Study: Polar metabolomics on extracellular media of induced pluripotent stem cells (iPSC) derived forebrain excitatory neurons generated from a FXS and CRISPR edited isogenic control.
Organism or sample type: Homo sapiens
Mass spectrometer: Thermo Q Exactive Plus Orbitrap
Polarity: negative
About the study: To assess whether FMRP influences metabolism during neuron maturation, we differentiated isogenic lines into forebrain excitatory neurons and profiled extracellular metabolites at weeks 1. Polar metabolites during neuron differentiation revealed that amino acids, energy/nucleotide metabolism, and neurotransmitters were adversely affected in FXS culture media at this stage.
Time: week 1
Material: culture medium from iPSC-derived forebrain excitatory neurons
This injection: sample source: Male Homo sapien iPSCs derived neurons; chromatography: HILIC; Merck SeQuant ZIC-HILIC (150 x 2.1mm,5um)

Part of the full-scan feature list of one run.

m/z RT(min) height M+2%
215.068 7.61 4.6e4 -
192.051 7.61 4.5e4 -
259.095 7.61 4.0e4 -
78.958 7.61 3.9e4 -
267.035 7.61 3.8e4 -
108.936 7.61 3.6e4 -
283.096 7.61 3.5e4 -
220.101 7.61 3.5e4 -
322.740 7.61 3.2e4 -
272.795 7.61 3.2e4 -
273.111 7.61 3.0e4 -
238.072 7.61 7.3e4 -
262.784 7.61 6.6e4 -
227.069 7.61 4.7e4 -
158.081 7.63 1.8e5 -
150.886 7.63 1.2e5 -
199.062 7.63 1.0e5 -
211.073 7.63 1.0e5 -
218.103 7.63 9.7e4 -
142.040 7.63 8.9e4 -
112.922 7.63 7.7e4 -
174.860 7.63 6.9e4 -
132.019 7.63 6.8e4 -
177.859 7.63 6.5e4 -
246.099 7.63 6.5e4 -
190.062 7.63 6.4e4 -
227.104 7.63 5.4e4 -
176.057 7.63 5.3e4 -
362.027 7.63 4.7e4 -
271.095 7.63 4.5e4 -
258.100 7.63 4.0e4 -
112.998 7.63 4.0e4 -
276.101 7.63 3.9e4 -
238.084 7.63 3.6e4 -
231.100 7.63 3.6e4 -
270.111 7.63 3.5e4 -
234.099 7.63 3.1e4 -
252.089 7.63 3.1e4 -
254.939 7.63 3.0e4 -
250.085 7.63 3.0e4 -
268.096 7.63 3.0e4 -
257.080 7.63 2.9e4 -
374.027 7.63 3.7e4 -
376.024 7.63 3.2e4 -
116.034 7.65 1.7e5 -
338.050 7.65 1.0e5 43
206.072 7.65 9.8e4 -
316.081 7.65 6.8e4 -
102.018 7.65 6.7e4 -
371.869 7.65 3.0e4 -
236.114 7.66 2.5e5 -
152.871 7.68 2.7e5 -
142.050 7.68 2.6e5 -
170.832 7.68 2.4e5 -
117.018 7.68 1.3e5 -
129.018 7.68 9.2e4 -
262.996 7.68 8.7e4 -
211.973 7.68 6.9e4 -
171.831 7.68 6.4e4 -
98.060 7.68 6.2e4 -
151.039 7.68 4.9e4 -
187.097 7.68 4.7e4 -
136.891 7.70 1.6e5 -
168.835 7.70 1.5e5 -
172.829 7.70 1.4e5 -
218.067 7.70 1.0e5 -
206.103 7.70 5.8e4 -
174.828 7.70 5.4e4 -
319.007 7.70 4.1e4 -
280.088 7.70 4.1e4 -
170.081 7.70 3.7e4 -
396.021 7.71 7.0e4 71
338.063 7.73 2.7e5 29
345.080 7.73 7.4e4 -
135.894 7.73 6.2e4 -
129.038 7.73 4.4e4 -
371.137 7.73 1.1e5 -
583.198 7.73 4.2e4 -
370.140 7.73 3.0e4 -
172.035 7.75 1.1e5 -
155.035 7.75 7.4e4 -
135.970 7.75 6.5e4 -
281.151 7.75 4.7e4 -
122.071 7.75 4.3e4 -
175.996 7.75 4.1e4 -
227.951 7.75 3.6e4 -
136.039 7.75 3.2e4 -
167.107 7.75 3.1e4 -
295.056 7.77 6.6e4 -
302.086 7.77 3.1e4 -
368.125 7.78 7.6e4 -
293.010 7.80 6.7e4 -
163.112 7.80 5.4e4 -
255.822 7.80 4.2e4 -
257.819 7.80 3.9e4 -
119.946 7.80 3.5e4 -
185.154 7.80 3.4e4 -
297.053 7.80 3.2e4 -
311.033 7.80 3.4e4 -
295.007 7.80 3.0e4 -
